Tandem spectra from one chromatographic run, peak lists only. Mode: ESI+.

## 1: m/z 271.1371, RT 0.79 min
70.0648 4
84.0814 6
110.0703 4
116.0733 4
119.0357 4
123.0434 6
136.0642 20
137.0454 100
138.0497 6
140.0720 8
165.0560 9
166.0954 14
175.1157 3
182.0783 4
271.1357 4

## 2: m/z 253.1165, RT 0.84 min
84.0457 5
84.0813 10
84.9608 5
91.0567 10
110.0682 4
119.0479 12
122.0958 4
123.0424 8
130.0837 6
136.0636 88
137.0470 26
165.0526 8
178.0869 4
182.0805 5
183.0082 8
198.9296 39
199.9285 4
216.9397 60
234.9503 100
235.9513 14
236.9476 6

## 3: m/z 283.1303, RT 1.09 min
84.0823 7
120.0807 7
123.0427 4
130.0851 4
134.0619 4
135.0294 8
136.0754 22
139.0491 4
152.0563 100
153.0409 31
165.0529 8
263.9067 4

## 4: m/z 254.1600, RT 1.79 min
70.0669 4
167.1177 4
174.9867 4
176.9399 4
178.0891 5
195.1111 12
196.1124 3
198.9291 41
200.9229 5
216.9394 47
217.9362 4
218.9362 5
234.9496 100
235.9511 13
236.9490 10

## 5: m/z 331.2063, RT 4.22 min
84.0823 7
86.0992 7
120.0814 8
121.0663 7
145.0994 7
149.0594 6
160.0747 5
202.0861 7
206.0889 7
225.0864 11
249.0927 9
267.1017 29
268.1024 10
295.0984 6
331.2086 100

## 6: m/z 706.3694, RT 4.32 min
70.0669 13
86.0973 12
110.0711 4
120.0809 45
129.1032 4
136.0740 5
159.0925 3
171.1158 3
173.0933 4
183.1482 4
185.0922 4
187.1418 4
197.1268 6
201.1229 6
213.1586 4
217.1172 100
218.1190 8
229.1156 8
229.1578 4
233.1631 31
234.1631 4
235.1238 5
261.1578 12
267.1130 6
300.1519 3
316.1894 4
325.2219 5
344.1852 4
376.1861 11
414.1764 6
574.2956 9
624.3211 4
644.0092 4
689.3338 3
693.3760 4
703.2638 3

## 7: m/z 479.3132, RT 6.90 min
135.1217 4
459.3156 7
479.3135 100

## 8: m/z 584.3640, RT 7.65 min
495.2796 3
513.3004 6
531.2945 4
532.3063 3
543.3367 10
544.3341 6
559.2903 8
561.3454 100
562.3510 32
563.3569 5
579.3124 3
579.3604 12
580.3505 4

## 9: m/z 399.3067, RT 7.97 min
175.0147 6
214.9176 5
319.1952 8
337.2045 17
399.3087 100

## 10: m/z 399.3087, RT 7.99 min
319.1953 6
337.2003 12
338.2042 5
399.3077 100

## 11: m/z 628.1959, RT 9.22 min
73.0499 2
149.0434 6
167.0564 5
207.0341 3
223.0630 51
224.0623 7
225.0425 17
226.0409 4
227.0340 3
266.9991 11
267.9962 3
281.0511 18
282.0516 3
283.0476 4
285.0089 28
286.0084 8
297.0813 10
299.0621 28
300.0641 10
301.0630 7
341.0168 9
342.0179 3
355.0680 100
356.0684 30
357.0672 18
358.0687 5
359.0272 17
360.0320 6
361.0209 3
371.0989 23
372.1019 7
373.0878 6
429.0898 8
430.0862 4
431.0891 3
445.1126 3

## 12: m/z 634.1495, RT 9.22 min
223.0635 13
225.0610 10
226.0491 11
226.9489 16
283.0493 13
285.0137 9
301.0590 17
355.0696 16
356.0697 21
357.0725 26
358.0668 19
361.0208 11
373.1008 10
631.4190 9
634.1495 100

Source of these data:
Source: Mus musculus
Mass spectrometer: maXis
Preparation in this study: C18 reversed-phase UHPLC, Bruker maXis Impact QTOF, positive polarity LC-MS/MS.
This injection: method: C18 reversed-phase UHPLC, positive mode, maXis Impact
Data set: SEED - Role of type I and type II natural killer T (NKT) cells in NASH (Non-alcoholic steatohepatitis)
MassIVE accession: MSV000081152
